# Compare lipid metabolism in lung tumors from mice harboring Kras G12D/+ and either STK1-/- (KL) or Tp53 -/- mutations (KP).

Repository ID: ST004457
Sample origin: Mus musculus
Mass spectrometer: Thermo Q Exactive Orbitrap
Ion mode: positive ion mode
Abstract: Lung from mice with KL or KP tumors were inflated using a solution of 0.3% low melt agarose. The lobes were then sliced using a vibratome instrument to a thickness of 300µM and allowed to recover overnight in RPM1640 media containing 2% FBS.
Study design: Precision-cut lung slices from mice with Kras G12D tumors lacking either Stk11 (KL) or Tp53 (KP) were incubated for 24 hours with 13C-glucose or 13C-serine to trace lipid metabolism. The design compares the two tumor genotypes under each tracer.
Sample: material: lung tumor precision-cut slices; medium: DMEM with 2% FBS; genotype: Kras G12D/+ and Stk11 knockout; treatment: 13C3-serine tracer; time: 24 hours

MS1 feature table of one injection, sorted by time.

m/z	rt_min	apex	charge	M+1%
861.682	13.55	2.4e6	-	-
801.619	13.55	2.1e6	-	-
911.821	13.55	2.0e6	-	-
831.710	13.55	1.4e6	-	-
941.803	13.55	1.2e6	1	79
930.792	13.55	1.0e6	-	-
788.542	13.55	7.1e5	-	-
1008.893	13.55	6.9e5	-	-
907.807	13.56	1.5e6	-	-
938.794	13.56	1.0e6	-	-
579.582	13.56	8.7e5	-	-
807.763	13.56	7.5e5	-	-
833.711	13.57	3.6e6	1	54
812.697	13.57	3.4e6	-	-
713.591	13.57	1.8e6	-	-
863.771	13.57	1.6e6	-	-
632.561	13.57	7.9e5	-	-
724.697	13.57	7.0e5	-	-
800.616	13.58	3.3e6	-	-
848.616	13.58	1.8e6	1	50
787.606	13.58	1.4e6	-	-
862.686	13.58	1.2e6	-	-
910.775	13.58	1.2e6	-	-
654.545	13.58	1.1e6	-	-
919.704	13.58	7.2e5	-	-
1030.879	13.58	6.8e5	-	-
780.671	13.58	6.7e5	-	-
647.500	13.59	5.3e6	1	44
798.682	13.59	2.1e6	-	-
837.547	13.59	8.3e5	-	-
927.763	13.59	7.9e5	-	-
832.621	13.59	6.8e5	-	-
1026.773	13.60	1.2e6	-	-
663.475	13.60	8.6e5	-	-
1549.339	13.60	7.8e5	1	107
902.729	13.61	7.1e6	1	40
756.552	13.61	1.2e6	-	-
633.485	13.61	9.0e5	-	-
879.744	13.61	8.9e5	-	-
1213.039	13.61	6.8e5	-	-
890.663	13.61	5.6e6	-	-
596.597	13.61	3.9e6	-	-
598.604	13.61	3.6e6	1	40
597.601	13.61	2.9e6	-	-
712.587	13.61	2.7e6	-	-
1293.223	13.61	2.4e6	1	38
914.851	13.61	2.0e6	-	-
610.592	13.61	1.9e6	-	-
705.661	13.61	1.6e6	1	41
684.568	13.61	1.5e6	1	50
806.761	13.61	1.5e6	-	-
799.685	13.61	1.2e6	-	-
764.522	13.61	8.5e5	-	-
785.652	13.61	6.8e5	-	-
827.673	13.62	2.1e6	1	30
1292.220	13.62	1.8e6	-	-
961.796	13.62	1.2e6	1	50
934.814	13.62	7.9e5	1	82
793.614	13.62	6.7e5	-	-
645.545	13.63	4.0e6	1	52
626.535	13.63	2.0e6	-	-
1314.201	13.63	1.4e6	1	53
986.757	13.63	9.3e5	-	-
1027.777	13.63	8.1e5	-	-
615.535	13.63	7.5e5	-	-
553.519	13.64	4.2e6	1	34
889.805	13.64	1.9e6	-	-
611.596	13.64	9.4e5	-	-
570.546	13.65	4.3e6	1	37
1076.789	13.65	2.5e6	1	49
823.666	13.65	2.4e6	-	-
581.532	13.65	1.2e6	-	-
852.744	13.65	1.1e6	-	-
840.648	13.65	7.1e5	-	-
535.508	13.66	5.0e6	1	34
862.826	13.66	4.2e6	-	-
826.669	13.66	3.6e6	-	-
874.632	13.66	2.8e6	1	54
891.667	13.66	2.6e6	-	-
1002.774	13.66	2.4e6	1	52
881.889	13.66	1.2e6	-	-
915.855	13.66	1.0e6	-	-
926.759	13.66	8.7e5	-	-
888.802	13.67	2.9e6	-	-
958.870	13.67	2.8e6	-	-
891.811	13.67	2.3e6	-	-
879.882	13.67	1.7e6	-	-
640.624	13.67	1.7e6	1	50
820.716	13.67	1.3e6	-	-
893.818	13.67	8.5e5	-	-
824.616	13.68	4.7e6	1	58
958.785	13.68	7.6e5	-	-
874.725	13.68	1.0e6	-	-
957.867	13.69	7.5e6	-	-
866.839	13.69	3.7e6	-	-
691.527	13.69	3.3e6	1	46
932.807	13.69	2.8e6	-	-
875.869	13.69	2.1e6	1	61
824.670	13.69	1.4e6	-	-
878.879	13.69	1.4e6	-	-
625.623	13.69	7.8e5	-	-
623.501	13.70	6.5e6	1	37
700.551	13.70	4.9e6	1	50
908.769	13.70	4.3e6	1	74
639.475	13.70	6.6e5	-	-
982.785	13.70	6.2e5	-	-
669.545	13.71	4.5e6	1	54
860.820	13.71	3.8e6	-	-
911.779	13.71	3.6e6	-	-
651.534	13.71	3.4e6	-	-
831.695	13.71	1.1e6	1	45
907.825	13.71	9.7e5	-	-
656.561	13.71	9.4e5	-	-
583.509	13.71	8.1e5	-	-
1480.324	13.71	6.2e5	-	-
863.830	13.72	6.9e6	1	81
861.823	13.72	5.7e6	-	-
665.490	13.72	4.2e6	1	47
622.613	13.72	3.6e6	-	-
624.620	13.72	2.7e6	-	-
623.616	13.72	2.6e6	-	-
740.523	13.72	1.3e6	1	47
890.809	13.72	1.1e6	-	-
864.647	13.72	7.8e5	-	-
909.832	13.72	6.3e5	-	-
668.561	13.73	5.0e6	1	47
902.809	13.73	3.2e6	-	-
1052.789	13.73	2.1e6	1	51
878.759	13.73	2.1e6	-	-
871.856	13.73	1.9e6	-	-
962.758	13.73	1.3e6	-	-
550.628	13.73	7.7e5	-	-
658.576	13.73	6.5e5	-	-
757.555	13.73	6.5e5	-	-
867.843	13.74	5.0e6	1	52
857.809	13.74	4.5e6	1	78
877.876	13.74	1.8e6	-	-
892.815	13.74	1.6e6	-	-
590.587	13.74	1.0e6	-	-
817.653	13.74	9.3e5	-	-
900.801	13.75	7.1e6	-	-
999.811	13.75	6.2e6	-	-
876.685	13.75	2.5e6	-	-
873.862	13.75	2.2e6	1	73
912.782	13.75	2.2e6	1	42
807.573	13.75	1.4e6	-	-
608.598	13.75	9.9e5	-	-
889.842	13.75	9.0e5	-	-
810.681	13.75	7.1e5	-	-
732.590	13.75	6.3e5	-	-
906.821	13.75	2.8e6	-	-
1001.816	13.75	2.0e6	-	-
871.715	13.75	1.0e6	-	-
857.748	13.75	7.5e5	-	-
807.762	13.75	7.2e5	-	-
849.682	13.76	8.4e5	-	-
826.633	13.77	4.6e6	1	52
839.554	13.77	6.3e5	-	-
856.806	13.78	7.5e6	-	-
881.779	13.78	7.4e6	-	-
996.801	13.78	7.0e6	1	70
1000.813	13.78	4.5e6	-	-
808.622	13.78	4.4e6	1	60
877.688	13.78	1.6e6	1	37
933.810	13.78	1.6e6	-	-
916.833	13.78	1.4e6	1	78
600.506	13.78	8.3e5	-	-
834.601	13.78	7.7e5	-	-
865.836	13.79	7.1e6	-	-
901.804	13.79	6.0e6	-	-
668.530	13.79	3.3e6	-	-
712.587	13.79	1.6e6	-	-
870.854	13.79	1.4e6	-	-
970.725	13.79	1.2e6	1	57
885.729	13.79	7.5e5	-	-
914.661	13.79	6.9e5	-	-
804.648	13.79	6.8e5	-	-
976.764	13.79	6.7e5	1	81
646.549	13.80	7.3e6	-	-
1028.789	13.80	2.5e6	1	68
934.871	13.80	9.7e5	-	-
968.718	13.80	8.9e5	-	-
683.501	13.80	8.5e5	-	-
772.666	13.80	6.6e5	-	-
772.273	13.81	2.7e6	1	78
837.547	13.81	6.5e5	-	-
667.527	13.82	6.6e6	-	-
879.762	13.82	1.6e6	-	-
774.637	13.82	8.8e5	-	-
828.638	13.82	8.5e5	-	-
672.629	13.82	5.3e6	1	45
669.533	13.82	9.2e5	-	-
636.620	13.82	9.1e5	-	-
885.774	13.82	8.9e5	-	-
518.369	13.82	8.3e5	-	-
1004.767	13.82	7.7e5	-	-
895.688	13.82	6.2e5	-	-
855.743	13.83	3.3e6	-	-
647.552	13.83	1.7e6	-	-
656.561	13.83	1.0e6	-	-
1002.821	13.83	7.5e5	-	-
730.538	13.83	6.4e5	-	-
625.517	13.84	7.2e6	1	51
585.524	13.84	6.0e6	1	41
630.619	13.84	4.3e6	1	56
654.618	13.84	3.8e6	1	48
676.551	13.84	3.0e6	1	51
726.566	13.84	1.8e6	1	53
738.603	13.84	1.8e6	1	57
900.648	13.84	9.7e5	1	79
759.609	13.84	8.8e5	-	-
954.751	13.85	5.8e6	1	58
951.741	13.85	5.3e6	1	69
883.807	13.85	3.1e6	-	-
933.868	13.85	2.2e6	-	-
621.546	13.85	2.0e6	-	-
566.522	13.85	1.2e6	-	-
641.581	13.85	7.4e5	-	-
856.746	13.86	2.2e6	-	-
600.556	13.86	1.5e6	1	40
1031.881	13.86	6.5e5	-	-
1708.534	13.87	6.2e5	-	-
652.551	13.88	7.6e6	1	44
643.527	13.88	3.2e6	1	54
870.686	13.88	3.1e6	1	20
565.519	13.88	2.9e6	-	-
758.605	13.88	1.9e6	-	-
903.786	13.88	1.2e6	-	-
953.747	13.88	1.6e6	-	-
1730.517	13.88	7.6e5	-	-
811.641	13.88	7.1e5	-	-
885.812	13.89	4.5e6	-	-
622.549	13.89	1.2e6	-	-
817.652	13.89	7.7e5	-	-
1078.805	13.89	6.1e5	-	-
919.807	13.89	6.1e5	-	-
841.716	13.90	5.7e6	1	66
942.695	13.90	5.5e6	1	73
884.808	13.90	3.3e6	-	-
896.711	13.90	2.7e6	1	60
654.554	13.90	1.5e6	-	-
888.838	13.90	1.1e6	-	-
874.654	13.90	8.6e5	-	-
523.509	13.90	8.1e5	-	-
1728.511	13.90	7.4e5	-	-
840.575	13.90	6.3e5	-	-
616.602	13.91	4.7e6	1	43
858.791	13.91	2.9e6	-	-
887.820	13.91	2.9e6	1	33
881.801	13.91	2.4e6	1	77
800.654	13.91	1.3e6	1	61
967.715	13.91	1.2e6	-	-
917.802	13.91	1.2e6	-	-
830.663	13.91	1.2e6	-	-
810.637	13.91	1.1e6	-	-
632.624	13.91	6.6e5	-	-
860.800	13.91	6.5e5	-	-
776.653	13.92	2.8e6	-	-
670.611	13.92	1.8e6	1	59
578.512	13.92	1.5e6	1	34
905.791	13.92	1.5e6	1	72
1731.521	13.92	8.8e5	1	77
835.758	13.93	7.0e6	-	-
634.613	13.93	4.7e6	1	51
938.852	13.93	3.1e6	1	94
929.758	13.93	1.7e6	-	-
853.688	13.93	1.7e6	1	39
692.655	13.93	1.4e6	1	50
788.543	13.93	7.7e5	-	-
602.513	13.93	6.7e5	-	-
932.865	13.94	3.3e6	-	-
915.795	13.94	1.3e6	1	54
976.835	13.94	1.3e6	1	78
1735.473	13.94	8.6e5	1	123
820.818	13.94	8.4e5	-	-
818.812	13.94	6.6e5	-	-
833.862	13.94	6.6e5	-	-
893.700	13.95	3.3e6	-	-
932.768	13.95	3.2e6	1	52
876.648	13.95	2.1e6	1	71
728.634	13.95	1.8e6	-	-
962.854	13.95	1.3e6	1	92
777.657	13.95	1.3e6	1	46
1005.868	13.95	1.1e6	-	-
693.543	13.95	1.0e6	-	-
684.650	13.95	9.6e5	1	43
714.603	13.95	3.8e6	1	56
836.761	13.95	3.1e6	-	-
671.561	13.95	2.6e6	1	51
935.838	13.95	1.2e6	-	-
697.576	13.95	6.4e5	-	-
797.743	13.96	3.8e6	1	43
886.817	13.96	3.2e6	-	-
852.684	13.96	2.6e6	-	-
936.840	13.96	1.9e6	-	-
632.635	13.96	1.9e6	1	63
807.778	13.96	1.9e6	-	-
914.793	13.96	1.6e6	-	-
836.797	13.96	9.4e5	-	-
825.836	13.96	9.1e5	-	-
934.834	13.96	8.2e5	-	-
981.865	13.96	7.4e5	-	-
952.775	13.96	7.4e5	-	-
943.865	13.96	7.2e5	-	-
953.778	13.96	7.2e5	-	-
948.741	13.96	6.3e5	-	-
859.795	13.97	1.7e6	-	-
810.786	13.97	1.5e6	-	-
802.759	13.97	1.4e6	-	-
658.577	13.97	1.2e6	-	-
940.856	13.97	1.2e6	-	-
847.798	13.97	6.6e5	-	-
811.791	13.98	2.1e6	-	-
937.843	13.98	1.9e6	-	-
821.822	13.98	1.2e6	1	68
803.762	13.98	1.2e6	-	-
886.859	13.98	1.2e6	-	-
776.582	13.98	1.1e6	1	75
667.506	13.98	1.1e6	-	-
804.766	13.98	1.1e6	-	-
904.679	13.98	6.6e5	-	-
520.509	13.98	6.3e5	-	-
611.540	13.99	6.7e6	1	41
702.566	13.99	2.3e6	1	58
819.815	13.99	1.5e6	-	-
808.780	13.99	1.5e6	-	-
941.857	13.99	1.4e6	-	-
817.809	13.99	1.2e6	-	-
729.637	13.99	1.0e6	-	-
852.648	13.99	9.6e5	-	-
933.831	13.99	7.8e5	-	-
641.551	13.99	6.6e5	-	-
831.856	13.99	6.3e5	-	-
796.739	14.00	7.2e6	-	-
773.653	14.00	4.2e6	1	50
802.669	14.00	3.0e6	-	-
813.796	14.00	1.5e6	1	61
660.629	14.00	1.3e6	1	54
764.619	14.00	6.4e5	-	-
805.770	14.01	1.8e6	1	66
642.618	14.01	1.2e6	1	37
812.793	14.01	1.0e6	-	-
827.843	14.01	9.1e5	1	52
784.622	14.01	8.8e5	-	-
627.575	14.01	7.2e5	-	-
826.839	14.01	6.8e5	-	-
834.790	14.02	4.6e6	-	-
681.619	14.02	4.5e6	1	57
809.783	14.02	2.1e6	-	-
591.534	14.02	1.1e6	-	-
610.613	14.02	6.1e5	-	-
803.673	14.04	1.3e6	-	-
626.572	14.04	1.3e6	-	-
636.558	14.04	7.9e5	-	-
894.694	14.05	4.8e6	1	51
854.658	14.05	1.3e6	-	-
840.691	14.05	1.1e6	-	-
622.577	14.05	1.1e6	-	-
1067.644	14.05	6.2e5	-	-
678.566	14.06	1.9e6	-	-
1652.373	14.07	6.7e5	1	133
853.655	14.09	2.9e6	-	-
679.570	14.09	9.7e5	-	-
835.175	14.09	8.1e5	-	-
830.718	14.09	7.6e5	1	60
752.583	14.09	1.0e6	1	67
1004.790	14.10	1.1e6	1	77
1245.529	14.10	8.2e5	2	86
887.863	14.10	7.6e5	-	-
636.629	14.10	6.6e5	-	-
637.632	14.11	6.2e5	-	-
586.592	14.13	9.2e5	1	40
644.595	14.14	1.6e6	1	43
658.577	14.15	1.5e6	1	57
673.596	14.15	9.4e5	-	-
580.603	14.15	8.5e5	-	-
970.785	14.16	3.4e6	1	67
721.591	14.16	9.7e5	-	-
664.587	14.16	6.1e6	1	48
835.794	14.16	3.0e6	-	-
718.641	14.16	2.9e6	1	22
952.805	14.16	1.9e6	-	-
625.623	14.16	1.8e6	-	-
863.697	14.16	1.4e6	1	57
676.651	14.16	8.9e5	-	-
980.844	14.16	8.3e5	-	-
891.860	14.17	1.7e6	-	-
880.679	14.17	9.9e5	-	-
896.708	14.17	7.7e5	-	-
901.726	14.17	7.4e5	-	-
897.881	14.17	7.2e5	-	-
647.561	14.18	1.5e6	-	-
677.655	14.18	1.1e6	-	-
887.846	14.18	9.0e5	-	-
834.637	14.18	7.1e5	-	-
783.763	14.18	6.9e5	-	-
654.666	14.19	1.8e6	-	-
678.658	14.19	9.0e5	-	-
571.549	14.20	2.2e6	1	20
553.519	14.21	4.4e6	1	46
